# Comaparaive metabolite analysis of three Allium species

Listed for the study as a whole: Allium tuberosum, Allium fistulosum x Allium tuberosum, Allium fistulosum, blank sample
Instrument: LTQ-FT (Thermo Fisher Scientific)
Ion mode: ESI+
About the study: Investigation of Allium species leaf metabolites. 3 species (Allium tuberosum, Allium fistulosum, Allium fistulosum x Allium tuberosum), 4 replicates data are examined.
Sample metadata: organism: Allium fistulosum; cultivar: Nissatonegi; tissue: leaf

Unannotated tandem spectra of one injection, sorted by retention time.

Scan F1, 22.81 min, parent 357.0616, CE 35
325.0707:11 339.0889:100 341.0659:16

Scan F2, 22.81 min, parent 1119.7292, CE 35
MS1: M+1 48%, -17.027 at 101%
458.4814:28 596.2505:23 717.2260:50 793.6574:8 861.5898:21 868.1183:20 909.1713:17 954.7227:16 957.0360:11 1010.6744:14 1043.2878:6 1081.9946:100 1096.7368:36 1100.5227:34

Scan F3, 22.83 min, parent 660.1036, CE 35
219.1347:14 427.9796:6 530.9356:100 585.1182:11

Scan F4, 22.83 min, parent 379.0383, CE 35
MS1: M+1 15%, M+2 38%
309.9658:35 310.9419:100

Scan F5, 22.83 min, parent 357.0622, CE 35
325.0154:11 339.0114:100 340.9491:16

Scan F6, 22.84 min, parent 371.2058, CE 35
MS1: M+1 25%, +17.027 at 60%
209.1689:8 290.9747:5 339.0660:10 353.1181:33 354.4207:8 355.0439:100 362.4294:4

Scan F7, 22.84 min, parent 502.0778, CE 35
412.4475:9 413.0507:100

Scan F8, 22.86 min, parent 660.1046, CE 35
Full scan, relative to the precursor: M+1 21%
219.1678:14 427.9439:6 531.0002:100 585.0267:12

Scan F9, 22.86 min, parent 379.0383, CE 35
310.0009:35 311.0162:100

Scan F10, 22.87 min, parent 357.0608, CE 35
325.0886:11 339.0585:100 340.9973:13

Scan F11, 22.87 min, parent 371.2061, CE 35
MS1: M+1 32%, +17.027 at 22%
324.9706:4 327.0036:5 338.8865:9 353.0114:59 354.9798:100 356.0476:9

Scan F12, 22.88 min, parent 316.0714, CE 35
160.0971:7 162.0884:25 209.0616:25 225.9324:100 226.9556:47 261.1008:50 270.2576:10 273.1201:18 275.0709:15 279.0581:11 280.0759:5 288.1609:11 298.1639:21 307.0138:6

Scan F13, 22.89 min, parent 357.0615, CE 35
325.0349:11 339.0478:100 340.9762:14

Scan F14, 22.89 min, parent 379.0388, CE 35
310.0101:32 310.9912:100

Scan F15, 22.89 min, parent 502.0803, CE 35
413.0445:100

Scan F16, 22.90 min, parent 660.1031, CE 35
219.1936:11 427.9973:7 531.1070:100 585.0762:12

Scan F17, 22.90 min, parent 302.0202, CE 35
260.7436:100 278.2347:4 278.8790:18

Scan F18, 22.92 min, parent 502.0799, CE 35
412.9678:100

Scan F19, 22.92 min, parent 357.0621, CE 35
325.0709:11 339.0236:100 340.9548:14

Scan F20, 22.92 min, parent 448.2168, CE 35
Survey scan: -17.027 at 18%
195.1306:100 196.1611:25 236.1024:32 286.1055:13 344.2806:16 356.1425:20 391.9996:15 403.3331:14 425.3350:18 429.1996:18 430.0273:26 431.6967:36 432.9385:28 439.2768:14

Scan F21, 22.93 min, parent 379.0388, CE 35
309.9769:30 310.9802:100

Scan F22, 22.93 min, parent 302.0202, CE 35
260.8012:100 278.7059:26 283.2213:4 284.1370:6

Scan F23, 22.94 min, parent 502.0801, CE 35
412.9814:100

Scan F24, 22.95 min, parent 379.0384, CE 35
310.1285:43 311.0240:100

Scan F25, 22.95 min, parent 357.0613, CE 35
324.9859:10 339.0775:100 341.0158:13

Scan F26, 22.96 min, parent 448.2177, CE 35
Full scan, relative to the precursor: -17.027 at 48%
195.0904:100 366.2480:22 367.0378:10 384.9678:11 386.3057:21 388.2570:14 402.1664:16 404.1015:11 411.6531:10 430.0801:60 431.2746:18 432.0361:22 433.0331:41 439.7927:11

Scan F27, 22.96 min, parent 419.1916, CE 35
255.0370:15 288.2873:15 373.6650:55 378.2128:88 381.7417:17 391.8704:20 396.0643:100 397.0642:16 401.2899:36 402.8374:39 404.2419:13 407.1932:44 407.9735:75 410.7636:61

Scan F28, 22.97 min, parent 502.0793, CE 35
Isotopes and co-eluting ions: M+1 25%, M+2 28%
413.0259:100

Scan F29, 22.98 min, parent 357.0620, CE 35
325.0171:11 339.0281:100 340.9743:14

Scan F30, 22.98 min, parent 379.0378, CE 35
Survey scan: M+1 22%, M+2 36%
310.0001:35 310.9840:100

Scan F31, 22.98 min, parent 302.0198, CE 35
244.2231:6 246.0868:4 255.9777:5 258.8692:6 260.1894:9 260.9380:100 271.9922:5 283.2407:5 284.3096:5

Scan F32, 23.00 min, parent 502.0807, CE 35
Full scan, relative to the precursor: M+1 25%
413.0017:100

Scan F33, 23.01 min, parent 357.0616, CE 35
325.0247:11 339.0327:100 340.9546:13

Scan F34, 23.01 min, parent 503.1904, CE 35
163.1122:5 175.0699:17 311.1580:13 323.1535:53 325.2515:16 341.2205:7 413.1306:37 414.1255:100

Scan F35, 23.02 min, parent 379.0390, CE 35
310.0037:36 311.0041:100

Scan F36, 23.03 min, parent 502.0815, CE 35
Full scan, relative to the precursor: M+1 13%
412.9712:100

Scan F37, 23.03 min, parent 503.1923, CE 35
161.0408:6 163.1528:7 175.1271:20 291.2329:8 311.1765:19 323.1300:71 325.1965:20 341.1862:7 412.9762:24 414.0860:100 487.0032:5

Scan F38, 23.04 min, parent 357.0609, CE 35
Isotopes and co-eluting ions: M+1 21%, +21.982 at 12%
325.0622:11 339.0446:100 340.9703:13

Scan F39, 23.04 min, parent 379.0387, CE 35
309.9832:32 310.9853:100

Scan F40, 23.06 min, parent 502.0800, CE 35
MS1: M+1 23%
413.0201:100

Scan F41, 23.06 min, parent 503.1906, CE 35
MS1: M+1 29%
175.1088:12 291.2590:4 311.2678:10 323.1424:43 325.1548:10 341.0614:5 412.9993:26 414.0980:100

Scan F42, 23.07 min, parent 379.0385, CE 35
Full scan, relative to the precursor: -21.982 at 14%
310.0097:34 310.9921:100

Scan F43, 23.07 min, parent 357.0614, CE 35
325.0488:11 339.0532:100 341.0022:15

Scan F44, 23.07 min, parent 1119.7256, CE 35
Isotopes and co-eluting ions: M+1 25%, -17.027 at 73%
872.7566:56 910.1561:86 944.0485:30 956.8220:100 957.5907:46 1013.1875:46 1028.4259:53 1032.8973:35 1051.4060:41 1071.2393:29

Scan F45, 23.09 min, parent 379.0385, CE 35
309.9770:31 311.0392:100

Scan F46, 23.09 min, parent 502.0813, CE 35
413.0109:100

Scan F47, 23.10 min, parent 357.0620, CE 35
325.1094:11 339.0070:100 340.9806:15

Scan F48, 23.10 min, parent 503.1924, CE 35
175.1707:6 311.1823:5 323.1284:21 325.3104:7 413.1300:34 414.0851:100

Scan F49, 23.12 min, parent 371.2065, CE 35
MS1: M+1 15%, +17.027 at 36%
191.1604:21 209.1288:51 296.7309:5 325.0767:7 326.9926:4 329.2324:4 338.7863:11 342.3614:4 353.0136:71 355.0011:100 355.8462:10 362.0971:6

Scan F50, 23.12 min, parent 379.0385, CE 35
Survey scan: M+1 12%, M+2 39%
309.9803:32 311.0449:100

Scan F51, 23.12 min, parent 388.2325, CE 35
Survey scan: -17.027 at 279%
340.0891:12 340.9622:13 351.9229:75 354.1289:7 355.0151:72 356.9079:51 369.8181:72 370.9170:7 372.0841:19 372.9059:100 374.1763:5

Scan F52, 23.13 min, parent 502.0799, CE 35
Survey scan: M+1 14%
413.0226:100

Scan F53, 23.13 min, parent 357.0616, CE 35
324.9956:12 339.0363:100 341.0061:15

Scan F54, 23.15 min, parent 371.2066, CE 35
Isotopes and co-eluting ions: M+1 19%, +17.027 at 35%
173.1519:5 191.1953:33 209.0835:100 328.0405:4 338.9651:6 352.9636:36 354.9996:60

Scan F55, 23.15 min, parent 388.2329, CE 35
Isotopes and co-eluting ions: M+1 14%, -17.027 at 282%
339.9757:10 341.0140:13 351.9520:79 354.1006:8 355.0151:79 356.9576:49 369.7989:72 372.0817:17 372.9145:100 374.3947:5

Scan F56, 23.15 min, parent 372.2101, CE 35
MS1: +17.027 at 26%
191.0649:13 209.2008:29 210.2179:46 233.0386:11 326.0222:6 333.1122:7 336.2206:11 339.9648:6 353.9927:53 355.0030:22 355.9901:100 357.2143:16 358.2813:7 360.8571:7

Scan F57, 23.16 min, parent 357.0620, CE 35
325.0546:10 339.0454:100 340.9491:15

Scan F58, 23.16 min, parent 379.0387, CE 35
309.9932:33 310.9472:100

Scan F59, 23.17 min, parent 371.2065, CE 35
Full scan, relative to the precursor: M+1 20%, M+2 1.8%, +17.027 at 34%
191.2339:29 209.1249:100 339.1434:6 352.9966:20 354.9742:32

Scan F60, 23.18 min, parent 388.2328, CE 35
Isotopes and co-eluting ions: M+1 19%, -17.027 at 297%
339.9280:9 341.0119:12 351.9378:57 354.2513:6 355.0414:53 356.8878:41 369.1364:7 369.8499:52 370.8730:22 372.8129:100

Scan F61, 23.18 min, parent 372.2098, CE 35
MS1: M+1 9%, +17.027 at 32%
191.2275:7 192.2228:10 209.0893:8 210.0100:27 311.8845:4 326.1255:9 327.1317:6 331.2642:5 336.1233:6 353.9743:61 354.8950:11 355.9994:100 356.9773:5 362.7293:7

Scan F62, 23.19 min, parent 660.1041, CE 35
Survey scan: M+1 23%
219.1548:14 348.2009:6 428.0222:9 531.0306:100 585.0103:12

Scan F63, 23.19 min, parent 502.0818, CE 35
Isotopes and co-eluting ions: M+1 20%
412.9728:100

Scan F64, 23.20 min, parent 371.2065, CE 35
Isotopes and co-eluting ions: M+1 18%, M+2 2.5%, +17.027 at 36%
191.2294:30 209.0909:100 352.9439:22 355.0468:35

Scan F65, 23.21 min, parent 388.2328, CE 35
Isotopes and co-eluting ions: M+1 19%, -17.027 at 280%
339.9261:12 340.9498:11 351.4114:10 352.0719:71 354.9857:90 355.9712:5 356.9632:50 369.7906:77 370.8878:38 372.3232:33 372.9903:100 374.6752:5

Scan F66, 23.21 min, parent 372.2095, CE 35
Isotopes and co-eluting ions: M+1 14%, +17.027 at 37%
191.0923:12 192.2267:20 208.9581:33 210.1394:44 286.8661:12 290.7899:7 297.1972:8 313.1979:7 354.0776:65 355.3727:40 356.0469:100 363.2599:7 364.1687:12 364.9419:10

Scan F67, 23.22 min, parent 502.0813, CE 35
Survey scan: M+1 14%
412.9842:100

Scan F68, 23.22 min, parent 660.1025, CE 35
219.1142:16 428.0549:10 530.9695:100 585.0477:11

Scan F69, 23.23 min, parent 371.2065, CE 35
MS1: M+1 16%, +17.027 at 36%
191.0970:32 209.1343:100 352.9495:36 355.0360:52

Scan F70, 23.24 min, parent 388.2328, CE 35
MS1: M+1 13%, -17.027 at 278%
339.9760:13 340.9371:12 351.9492:75 354.0619:5 355.0067:75 356.8539:51 369.7344:64 371.2225:5 372.2038:19 372.9777:100

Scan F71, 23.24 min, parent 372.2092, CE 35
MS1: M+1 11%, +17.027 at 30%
210.2250:10 248.8318:9 326.0414:37 327.0973:14 328.1462:18 336.1394:10 340.1217:12 343.2223:7 351.8611:11 354.0672:100 355.3044:50 356.1086:98 356.8754:27 363.3893:12

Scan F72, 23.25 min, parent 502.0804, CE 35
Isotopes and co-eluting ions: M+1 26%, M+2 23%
412.9798:100

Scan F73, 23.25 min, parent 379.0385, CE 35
309.9352:31 310.9155:100

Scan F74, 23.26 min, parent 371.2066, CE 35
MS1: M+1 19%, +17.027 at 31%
191.1500:24 209.1185:54 279.0516:4 311.2022:6 324.9169:5 338.9954:11 353.1034:60 354.2292:6 354.9748:100 355.8917:5 362.1397:5

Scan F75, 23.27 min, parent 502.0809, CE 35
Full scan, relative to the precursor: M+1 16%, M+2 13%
413.0313:100

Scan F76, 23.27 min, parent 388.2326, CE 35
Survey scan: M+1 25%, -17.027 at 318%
340.0143:11 341.0540:13 351.9874:67 354.1595:6 354.9910:68 356.8590:46 357.7303:4 369.2688:11 369.8804:50 372.1398:18 372.9742:100

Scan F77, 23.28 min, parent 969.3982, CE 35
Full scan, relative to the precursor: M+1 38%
523.3260:26 524.3428:10 613.1529:15 643.8305:17 645.1964:76 685.2372:20 757.3203:18 775.1418:14 789.1331:39 806.4334:25 807.2897:100 919.2928:32 937.3118:30 951.1536:24

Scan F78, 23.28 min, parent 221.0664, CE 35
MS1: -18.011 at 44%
161.1658:5 163.2063:5 175.1074:48 177.0548:100 179.2199:18 191.1515:12 192.1997:17 193.0278:71 203.1158:26 205.1253:15 206.1007:56 207.0385:16 210.9209:16 212.1973:7

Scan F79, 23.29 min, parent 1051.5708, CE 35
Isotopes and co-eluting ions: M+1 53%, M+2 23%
397.4054:64 417.2019:100 856.1676:24 887.7056:16 894.9780:62 908.2843:19 960.0941:25 995.8425:8 1006.4296:22

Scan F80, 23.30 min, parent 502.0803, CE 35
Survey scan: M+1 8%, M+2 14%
413.0066:100

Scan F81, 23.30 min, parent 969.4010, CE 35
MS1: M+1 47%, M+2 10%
492.1482:10 613.2679:22 645.0358:96 685.3254:9 757.0705:16 774.8387:33 775.4875:9 788.6960:17 789.3864:22 806.5113:21 807.2031:100 919.2966:19 937.1876:44 951.1334:50

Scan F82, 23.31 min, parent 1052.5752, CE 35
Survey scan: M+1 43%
510.9855:39 553.1433:32 622.4150:24 706.4399:15 741.2829:54 743.6188:18 906.4424:100 974.6941:51 984.2354:96 1003.7039:37 1023.9714:20 1025.0348:99 1034.8550:17

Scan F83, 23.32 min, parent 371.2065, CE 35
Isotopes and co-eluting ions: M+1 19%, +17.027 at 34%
209.1781:13 325.2634:12 339.1624:9 352.9926:36 354.1117:10 355.1735:100

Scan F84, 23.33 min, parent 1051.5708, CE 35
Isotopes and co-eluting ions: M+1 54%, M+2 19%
417.4321:38 743.0658:22 829.4778:24 871.3848:19 889.1907:100 902.7513:21 973.2142:78 979.0734:24 1003.3264:27 1036.6156:25

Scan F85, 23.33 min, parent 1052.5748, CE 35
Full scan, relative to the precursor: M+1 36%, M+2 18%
417.2442:23 633.0522:59 808.8595:18 840.3336:9 926.6284:15 927.3319:14 946.4248:34 948.5363:11 979.5408:30 1008.2090:6 1010.0388:100 1020.6482:45 1022.4624:39

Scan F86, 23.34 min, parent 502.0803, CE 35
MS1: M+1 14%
412.9867:100

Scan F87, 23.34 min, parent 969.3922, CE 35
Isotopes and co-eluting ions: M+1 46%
524.1921:15 613.1171:13 644.1555:13 645.0616:53 753.0717:16 775.2510:22 788.4502:22 789.3070:35 807.2108:88 817.7739:12 919.2866:35 936.8148:17 937.4219:17 951.2465:100

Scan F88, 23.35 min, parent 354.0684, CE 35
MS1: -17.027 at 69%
293.9677:7 318.8438:7 322.9253:5 336.2747:5 336.9996:12 338.0238:100 338.9936:11

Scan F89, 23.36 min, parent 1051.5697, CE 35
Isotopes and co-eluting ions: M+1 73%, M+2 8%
417.3302:100 522.8410:18 563.5095:18 597.3369:73 700.9106:44 856.1459:74 934.7932:37 1015.7454:42

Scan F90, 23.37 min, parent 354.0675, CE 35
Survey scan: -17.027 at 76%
279.0134:5 293.9982:6 323.0582:5 336.2949:10 337.9290:100 338.9990:9

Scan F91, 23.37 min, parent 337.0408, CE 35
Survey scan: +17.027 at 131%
105.0992:13 122.9553:80 143.9141:12 169.0109:5 213.0051:6 215.0739:17 231.0282:5 253.0784:100 261.0640:8 273.0416:7 283.0648:5 301.0004:15 318.9708:30 320.9527:37
